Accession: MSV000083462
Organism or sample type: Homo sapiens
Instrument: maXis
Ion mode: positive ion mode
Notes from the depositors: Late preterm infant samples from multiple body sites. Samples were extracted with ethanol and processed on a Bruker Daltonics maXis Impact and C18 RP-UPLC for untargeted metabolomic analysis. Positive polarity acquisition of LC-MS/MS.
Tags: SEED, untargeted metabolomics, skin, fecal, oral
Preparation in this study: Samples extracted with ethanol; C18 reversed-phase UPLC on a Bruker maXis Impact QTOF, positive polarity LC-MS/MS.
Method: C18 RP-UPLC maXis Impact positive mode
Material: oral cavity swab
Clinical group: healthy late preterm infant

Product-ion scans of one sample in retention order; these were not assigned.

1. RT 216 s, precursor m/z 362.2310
81.0722 (4), 89.0614 (11), 95.0502 (7), 98.9777 (9), 105.0360 (84), 106.0388 (11), 107.0516 (24), 124.0846 (7), 133.0686 (5), 133.0901 (4), 159.0013 (11), 163.0789 (100), 164.0802 (11), 167.0733 (4), 167.1077 (4), 177.0110 (6), 187.1169 (5), 225.0468 (7), 267.0645 (4), 268.1052 (5), 291.0971 (7)

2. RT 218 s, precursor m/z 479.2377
95.0517 (4), 107.0516 (100), 108.0546 (16), 121.0665 (4), 133.0681 (29), 137.0639 (5), 145.0679 (7), 147.0826 (11), 148.0855 (2), 149.0639 (11), 155.1113 (3), 157.0634 (3), 161.0977 (5), 171.0851 (2), 173.0652 (6), 181.0540 (4), 187.1167 (29), 204.0777 (2), 221.1272 (3), 225.1549 (5), 233.0846 (10), 237.1062 (2), 265.1415 (3), 267.0715 (3), 267.1608 (15), 269.1113 (3), 269.1750 (3), 271.1020 (2), 279.1431 (3), 281.1587 (11), 282.1619 (4), 283.1600 (3), 299.1751 (3), 301.1032 (3), 477.2565 (4), 479.2383 (3)

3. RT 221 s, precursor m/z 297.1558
93.0717 (4), 95.0868 (2), 105.0372 (7), 105.0718 (21), 107.0520 (59), 107.0869 (3), 108.0547 (4), 109.0664 (3), 109.1041 (3), 115.0538 (3), 123.0832 (4), 125.1001 (3), 131.0907 (3), 133.0681 (100), 134.0719 (7), 135.0842 (8), 147.0858 (2), 149.0629 (2), 153.0938 (4), 157.1067 (3), 159.1217 (3), 160.9957 (2), 163.0315 (2), 179.0063 (8), 181.0452 (2), 197.0167 (19), 215.0283 (28), 216.0332 (4), 229.0791 (2), 233.0378 (3), 247.0921 (2), 267.1757 (3), 285.0667 (3), 295.1610 (2)

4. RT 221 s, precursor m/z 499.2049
105.0351 (7), 107.0525 (10), 133.0654 (4), 149.0639 (11), 151.0460 (4), 179.0063 (12), 181.0527 (12), 197.0169 (13), 215.0287 (38), 216.0349 (11), 233.0431 (7), 233.0823 (22), 249.0526 (9), 261.1086 (4), 267.0599 (42), 267.0929 (5), 268.0660 (10), 269.0595 (4), 285.0720 (66), 286.0763 (17), 287.0252 (10), 287.0748 (8), 287.1246 (18), 289.0689 (7), 289.1108 (5), 291.1292 (15), 291.1613 (8), 293.1442 (8), 303.0371 (14), 304.0410 (10), 305.0361 (42), 305.1337 (13), 306.0398 (8), 307.0340 (8), 497.2764 (6), 499.2055 (100)

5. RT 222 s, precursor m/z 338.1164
95.0520 (6), 100.9938 (2), 105.0364 (100), 106.0398 (22), 107.0425 (2), 145.0210 (10), 149.0631 (21), 150.0668 (6), 160.9957 (9), 163.0322 (25), 164.0356 (3), 179.0061 (29), 180.0097 (6), 181.0427 (20), 182.0457 (3), 197.0170 (43), 198.0207 (10), 201.0111 (2), 207.0589 (14), 208.0626 (3), 215.0277 (78), 216.0317 (17), 217.0292 (3), 219.0214 (5), 225.0700 (12), 230.0761 (50), 231.0784 (17), 232.0724 (9), 233.0394 (6), 249.0491 (5), 267.0599 (30), 268.0644 (12), 285.0716 (49), 286.0754 (22), 287.0732 (4), 289.0653 (4)

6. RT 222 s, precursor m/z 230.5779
77.0410 (8), 95.0518 (12), 105.0366 (100), 106.0399 (11), 149.0636 (54), 150.0674 (8), 160.9957 (9), 163.0317 (5), 179.0064 (23), 180.0108 (2), 181.0433 (2), 197.0173 (43), 198.0209 (4), 215.0280 (63), 216.0317 (5)

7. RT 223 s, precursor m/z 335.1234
77.0410 (2), 95.0524 (3), 105.0364 (95), 106.0398 (8), 119.0045 (3), 145.0211 (8), 149.0637 (22), 150.0672 (3), 160.9957 (9), 163.0321 (22), 179.0063 (22), 181.0428 (16), 197.0172 (41), 198.0213 (3), 207.0591 (15), 215.0283 (67), 216.0318 (5), 225.0703 (11), 230.0763 (100), 231.0783 (5), 233.0397 (4), 249.0498 (7), 267.0611 (34), 268.0644 (4), 285.0717 (55), 286.0753 (7)

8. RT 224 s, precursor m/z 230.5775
77.0412 (9), 95.0521 (11), 100.9932 (2), 105.0367 (100), 106.0404 (10), 119.0040 (3), 145.0207 (3), 149.0634 (49), 150.0668 (6), 160.9948 (11), 163.0317 (5), 179.0058 (25), 180.0099 (2), 181.0432 (4), 197.0170 (45), 198.0201 (4), 215.0277 (74), 216.0311 (6)

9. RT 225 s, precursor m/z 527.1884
140.0505 (4), 153.0583 (10), 154.0657 (3), 155.0739 (4), 181.0538 (100), 182.0576 (11), 185.0847 (26), 186.0894 (3), 199.0648 (5), 247.0908 (4), 319.1586 (3), 325.0991 (5), 525.1908 (2)

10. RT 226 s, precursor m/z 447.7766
87.0477 (6), 89.0618 (80), 102.0695 (10), 107.0525 (6), 124.0844 (14), 131.0726 (7), 133.0891 (100), 144.0812 (17), 149.0631 (20), 151.0410 (6), 155.1056 (7), 177.1158 (46), 181.0408 (7), 196.0912 (10), 207.0580 (10), 215.0251 (8), 218.1044 (10), 221.1465 (14), 229.0802 (7), 233.0821 (58), 234.0855 (27), 235.0910 (33), 235.1321 (12), 240.1146 (12), 247.0937 (16), 251.0853 (20), 262.1290 (7), 265.1674 (8), 277.1035 (22), 283.0346 (8), 285.0672 (10), 321.1295 (7), 365.1594 (8), 419.2309 (7), 425.2293 (14), 425.7272 (7)

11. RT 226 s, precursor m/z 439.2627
87.0466 (3), 89.0624 (13), 102.0691 (4), 105.0363 (8), 133.0897 (18), 144.0785 (3), 149.0629 (6), 151.0428 (2), 177.1155 (5), 195.0173 (4), 212.9901 (6), 215.0287 (5), 229.0806 (4), 231.1050 (10), 233.0840 (100), 234.0875 (4), 239.0056 (4), 247.0929 (13), 265.0276 (2), 267.0598 (3), 283.0341 (12), 284.0328 (2), 285.0717 (3), 437.2632 (20)

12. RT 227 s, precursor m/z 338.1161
95.0489 (20), 97.0674 (25), 105.0359 (100), 119.0880 (17), 121.1022 (21), 125.0974 (23), 147.1206 (21), 149.0610 (41), 151.1158 (20), 163.0295 (22), 179.0066 (49), 181.0484 (27), 195.1058 (18), 197.0171 (76), 204.1441 (28), 215.0284 (60), 221.0803 (20), 247.0893 (39), 267.0656 (57), 267.1343 (20), 279.1674 (20), 285.0706 (53), 299.0636 (33), 299.1230 (21), 301.1060 (23), 318.2178 (31), 336.1825 (19), 336.2237 (65), 338.1153 (69)

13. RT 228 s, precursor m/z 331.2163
105.0366 (25), 106.0397 (2), 149.0634 (100), 150.0667 (10), 329.2011 (2), 331.2164 (24)

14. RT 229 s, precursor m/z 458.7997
73.0319 (8), 80.0566 (5), 87.0464 (3), 89.0618 (57), 90.0642 (4), 102.0697 (16), 105.0352 (7), 111.0762 (3), 124.0839 (11), 131.0706 (5), 133.0896 (48), 144.0810 (3), 147.0822 (3), 149.0625 (10), 155.1041 (4), 175.0899 (3), 177.1165 (18), 221.1420 (5), 232.0764 (7), 233.0535 (3), 233.0840 (45), 233.1196 (10), 234.0839 (5), 245.0743 (3), 247.0652 (6), 247.0881 (5), 247.1390 (5), 249.1173 (4), 249.1523 (9), 251.1674 (100), 252.1726 (11), 261.1167 (5), 283.1054 (3), 285.0722 (7), 285.1422 (3), 457.2458 (6)

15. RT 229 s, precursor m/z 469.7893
87.0470 (14), 89.0614 (62), 102.0721 (10), 124.0828 (10), 133.0878 (87), 134.0938 (12), 144.0795 (25), 149.0622 (20), 155.1047 (10), 166.0936 (18), 177.1164 (69), 197.0169 (15), 207.0599 (26), 215.0272 (9), 218.1033 (18), 221.1417 (10), 233.0807 (42), 233.1148 (11), 240.1160 (15), 247.0853 (14), 249.1225 (10), 251.0863 (11), 261.1162 (74), 262.1144 (10), 262.1367 (10), 267.0586 (10), 267.1667 (18), 277.1010 (22), 285.0735 (13), 285.1110 (10), 298.1444 (10), 351.1831 (13), 409.2291 (14), 447.2467 (21), 467.2687 (100), 468.2743 (20)

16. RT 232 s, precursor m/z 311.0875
92.0518 (22), 93.0571 (2), 108.0468 (37), 109.0499 (3), 110.0626 (3), 125.0613 (3), 127.0531 (4), 141.0564 (4), 154.0648 (11), 155.0721 (8), 156.0149 (40), 156.0803 (100), 157.0179 (3), 157.0833 (7), 173.0621 (8), 218.0277 (8), 230.0848 (4), 245.1084 (11), 311.0875 (16)

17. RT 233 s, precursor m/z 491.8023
73.0298 (15), 80.0556 (15), 89.0626 (83), 102.0706 (12), 103.0399 (11), 111.0769 (11), 133.0887 (100), 149.0637 (29), 161.0629 (11), 177.1174 (41), 181.0525 (11), 197.0152 (20), 217.0831 (12), 233.0842 (51), 267.0512 (18), 267.1632 (16), 277.1007 (11), 279.1265 (12), 281.1437 (21), 281.1802 (12), 283.0308 (16), 285.0660 (35), 311.0850 (11), 333.1562 (11), 385.0581 (22), 489.2238 (13), 490.2813 (12)

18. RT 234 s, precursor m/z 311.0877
92.0517 (25), 93.0568 (3), 105.0361 (3), 108.0470 (41), 109.0508 (3), 110.0624 (4), 120.0585 (2), 125.0615 (3), 127.0530 (4), 141.0557 (4), 149.0633 (5), 154.0645 (10), 155.0720 (8), 156.0149 (37), 156.0804 (100), 157.0172 (2), 157.0827 (7), 173.0625 (8), 218.0275 (7), 230.0845 (5), 245.1089 (10), 311.0880 (14)

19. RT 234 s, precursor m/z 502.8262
73.0312 (5), 80.0564 (10), 87.0461 (20), 89.0621 (78), 90.0652 (5), 102.0691 (16), 105.0379 (5), 124.0855 (17), 131.0756 (6), 133.0888 (100), 134.0912 (9), 137.0626 (5), 144.0796 (11), 149.0638 (9), 155.1063 (10), 163.0394 (5), 166.0933 (5), 177.1160 (50), 178.1218 (5), 191.0688 (5), 197.0191 (9), 209.0768 (6), 215.0265 (5), 221.1392 (9), 233.0848 (7), 261.1202 (6), 267.0580 (8), 277.1101 (12), 285.0699 (14), 291.1623 (7), 295.0593 (9), 307.1553 (5), 313.0620 (8), 331.1774 (5), 482.1944 (5), 501.2636 (11)

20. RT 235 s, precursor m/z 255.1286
79.0582 (2), 81.0709 (3), 95.0521 (4), 95.0895 (5), 105.0364 (75), 106.0382 (5), 107.0506 (6), 109.1054 (3), 119.0877 (2), 121.0311 (13), 137.1021 (3), 149.0633 (100), 150.0663 (10), 151.0804 (4), 154.1278 (3), 155.1097 (6), 163.0327 (3), 163.0814 (5), 169.0905 (3), 179.0735 (3), 215.0298 (4), 235.0983 (2)

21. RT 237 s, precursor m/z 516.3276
73.0322 (9), 87.0474 (12), 89.0620 (62), 102.0708 (21), 105.0368 (12), 107.0537 (9), 111.0767 (6), 124.0844 (24), 125.0997 (8), 133.0895 (69), 146.0962 (5), 155.1064 (9), 163.0812 (6), 175.1532 (6), 177.1166 (21), 209.1608 (6), 211.1763 (10), 215.0276 (7), 233.0823 (17), 233.1214 (5), 249.1473 (6), 277.1446 (6), 297.1175 (6), 303.1232 (7), 305.1422 (100), 305.1814 (6), 306.1487 (9), 307.1193 (7), 307.1565 (11), 307.1937 (14), 309.1758 (6), 313.0644 (7), 514.2570 (7)

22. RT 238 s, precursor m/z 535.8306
73.0332 (12), 80.0567 (8), 89.0626 (39), 102.0710 (15), 105.0367 (8), 124.0837 (14), 133.0895 (100), 144.0811 (23), 146.0985 (9), 149.0652 (8), 155.1017 (7), 166.0928 (8), 177.1168 (50), 188.1051 (7), 215.0252 (7), 218.1033 (9), 221.1433 (18), 225.0482 (6), 233.0837 (14), 262.1321 (9), 271.1393 (6), 287.1530 (7), 295.0938 (7), 295.1544 (10), 305.1451 (7), 307.1559 (12), 309.1782 (8), 323.1879 (6), 325.1259 (9), 337.1135 (21), 338.1129 (6), 347.1519 (7), 513.2964 (6), 534.2897 (6)

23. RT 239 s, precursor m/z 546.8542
87.0457 (3), 89.0623 (19), 102.0692 (4), 124.0838 (3), 133.0889 (28), 144.0800 (4), 155.1040 (3), 177.1167 (17), 221.1452 (3), 233.0835 (14), 233.1175 (4), 277.1025 (2), 337.1122 (100), 338.1172 (17), 339.1173 (4), 545.2961 (4)

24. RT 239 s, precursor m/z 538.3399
73.0321 (9), 80.0580 (9), 89.0621 (59), 90.0666 (5), 102.0708 (20), 105.0358 (4), 107.0511 (4), 115.0799 (4), 124.0835 (19), 133.0887 (100), 146.0999 (8), 149.0656 (7), 149.0990 (4), 151.0433 (7), 155.1035 (9), 177.1161 (26), 221.1435 (5), 225.1166 (4), 233.0842 (4), 259.0901 (4), 265.1056 (4), 267.1610 (6), 271.0974 (4), 277.1020 (15), 285.0716 (6), 295.1586 (4), 315.1286 (4), 317.0994 (5), 325.1339 (13), 325.1684 (6), 329.1348 (5), 333.1778 (5), 337.1123 (42), 338.1184 (9), 535.2969 (9), 536.3094 (7)

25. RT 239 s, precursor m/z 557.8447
87.0468 (13), 89.0625 (100), 102.0698 (20), 105.0355 (6), 123.0823 (5), 124.0837 (16), 133.0896 (98), 134.0935 (9), 144.0804 (26), 146.0971 (9), 149.0625 (13), 155.1036 (13), 166.0945 (17), 177.1164 (67), 188.1070 (7), 221.1428 (18), 233.0833 (7), 241.0800 (12), 259.0903 (18), 269.1137 (5), 277.1013 (43), 278.1066 (10), 283.1830 (8), 337.1186 (9), 347.1922 (8), 349.2031 (6), 389.1050 (6), 535.3054 (6), 555.2062 (17), 555.3621 (6), 556.2073 (8)

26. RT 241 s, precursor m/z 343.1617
81.0719 (3), 91.0563 (3), 93.0711 (2), 95.0505 (6), 95.0879 (9), 105.0360 (96), 106.0394 (6), 109.0681 (4), 109.1029 (7), 111.0837 (2), 117.0718 (2), 119.0876 (3), 123.0501 (2), 123.0842 (3), 123.1195 (3), 125.1002 (3), 127.1171 (3), 135.0867 (2), 135.1208 (2), 137.1008 (7), 147.1184 (3), 151.0786 (3), 151.1161 (4), 153.0975 (4), 155.1096 (14), 163.0789 (100), 164.0829 (12), 167.0736 (4), 181.0544 (3), 187.1109 (2), 209.1255 (3), 215.0272 (3), 223.1422 (2), 265.1005 (2)

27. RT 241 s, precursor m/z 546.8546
233.0828 (13), 337.1120 (100), 338.1165 (18), 339.1170 (3)

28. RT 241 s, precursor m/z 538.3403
89.0624 (8), 95.0879 (16), 105.0368 (6), 109.1034 (22), 133.0545 (14), 137.1002 (19), 142.0618 (11), 149.0645 (21), 151.0430 (11), 155.1106 (42), 177.1175 (6), 181.0543 (8), 201.1012 (17), 211.0680 (14), 215.0276 (6), 221.1092 (7), 225.0835 (6), 229.0816 (23), 241.0815 (25), 243.0960 (20), 247.0907 (100), 248.0955 (7), 259.0909 (30), 260.0928 (9), 261.1073 (30), 265.1021 (59), 266.1069 (13), 279.1137 (6), 283.1119 (6), 337.1130 (16), 365.1705 (10), 383.1798 (23), 401.1945 (28), 419.2056 (12), 535.3064 (22), 536.3044 (13)

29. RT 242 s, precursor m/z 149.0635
77.0413 (26), 95.0520 (35), 103.0559 (3), 105.0380 (100), 106.0413 (9), 149.0626 (15)

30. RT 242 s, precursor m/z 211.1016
77.0407 (6), 81.0736 (2), 91.0565 (2), 95.0522 (12), 105.0364 (100), 106.0407 (5), 107.0882 (3), 123.0820 (2), 149.0633 (47), 150.0672 (5)

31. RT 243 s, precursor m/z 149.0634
77.0412 (29), 95.0519 (39), 95.0882 (2), 96.0570 (4), 103.0573 (3), 105.0372 (100), 106.0409 (8), 149.0627 (12)

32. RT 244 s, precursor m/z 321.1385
85.0673 (11), 95.0875 (11), 105.0347 (30), 107.0528 (10), 109.0733 (12), 110.0622 (12), 123.0848 (13), 125.0625 (14), 133.0654 (14), 133.1051 (14), 149.0609 (11), 215.0264 (15), 231.1000 (11), 305.1788 (16), 319.1609 (13), 319.2016 (10), 321.1393 (100)

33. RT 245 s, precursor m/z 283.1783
93.0727 (5), 95.0888 (3), 105.0380 (7), 107.0531 (100), 108.0561 (6), 109.0679 (3), 119.0938 (3), 121.0689 (9), 133.0695 (14), 133.1061 (3), 135.0856 (5), 145.1065 (3), 147.0851 (8), 161.1013 (3), 175.1170 (3), 189.1326 (3), 197.0209 (11), 215.0309 (11), 265.1489 (4), 281.1478 (3)

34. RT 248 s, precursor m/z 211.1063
77.0432 (7), 79.0595 (2), 91.0583 (3), 93.0754 (3), 95.0544 (11), 95.0896 (3), 105.0389 (100), 106.0424 (7), 107.0894 (2), 149.0670 (56), 150.0710 (4)

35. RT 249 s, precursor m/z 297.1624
91.0599 (5), 95.0539 (4), 105.0409 (8), 105.0750 (17), 107.0542 (39), 108.0566 (5), 109.0717 (7), 122.1027 (8), 123.1063 (4), 125.0995 (6), 127.1185 (4), 133.0717 (100), 134.0720 (6), 135.0874 (5), 145.1083 (7), 147.0528 (8), 149.1036 (5), 159.1246 (5), 161.0006 (4), 167.0771 (4), 179.0085 (6), 181.0747 (4), 192.1827 (13), 197.0214 (21), 209.1023 (4), 211.0855 (21), 215.0307 (20), 219.0874 (4), 231.0957 (4), 237.1026 (12), 247.0959 (4), 249.1038 (5), 259.1239 (8), 277.1373 (11), 295.1611 (4), 295.1978 (10)

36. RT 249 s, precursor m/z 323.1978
91.0565 (3), 93.0746 (3), 105.0382 (6), 107.0901 (4), 109.0685 (3), 109.1078 (3), 121.0714 (4), 123.0834 (4), 141.1002 (3), 145.1077 (5), 147.0891 (4), 149.0689 (2), 173.1051 (3), 175.1190 (4), 191.0714 (3), 215.0338 (8), 249.1591 (14), 291.1660 (3), 305.1886 (4), 321.1807 (8), 323.1985 (100)

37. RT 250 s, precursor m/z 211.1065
77.0430 (7), 93.0748 (3), 95.0542 (12), 105.0388 (100), 106.0431 (5), 149.0668 (52), 150.0707 (4)

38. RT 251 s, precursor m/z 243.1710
79.0607 (8), 81.0735 (7), 91.0575 (14), 93.0730 (5), 95.0551 (8), 95.0917 (7), 99.0492 (9), 105.0389 (8), 105.0752 (10), 107.0881 (6), 109.0700 (8), 117.0740 (7), 119.0533 (7), 119.0892 (7), 121.1064 (6), 123.0860 (9), 123.1228 (10), 131.0922 (15), 133.1085 (100), 134.1119 (10), 139.1182 (40), 145.1071 (7), 149.1036 (5), 151.1208 (5), 158.1165 (12), 173.1406 (19), 197.0218 (6), 209.1664 (6)

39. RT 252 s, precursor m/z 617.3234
91.0603 (2), 93.0740 (13), 107.0544 (20), 121.0703 (56), 122.0729 (5), 133.0710 (7), 139.0821 (100), 140.0860 (10), 147.0859 (3), 157.0934 (14), 187.1208 (8), 281.1659 (6), 282.1710 (2), 283.1306 (7), 301.1422 (25), 302.1445 (3), 478.0117 (3), 540.0270 (6), 558.0396 (3)

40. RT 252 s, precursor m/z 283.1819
105.0405 (13), 107.0543 (100), 107.0926 (6), 108.0586 (6), 110.0715 (5), 119.0904 (7), 131.0884 (6), 133.0720 (10), 135.0883 (8), 147.0490 (8), 147.0868 (6), 149.0684 (5), 149.1040 (5), 151.1188 (6), 159.0879 (8), 179.0105 (20), 197.0220 (19), 215.0335 (20), 221.1212 (5), 247.0975 (4), 261.1140 (6)
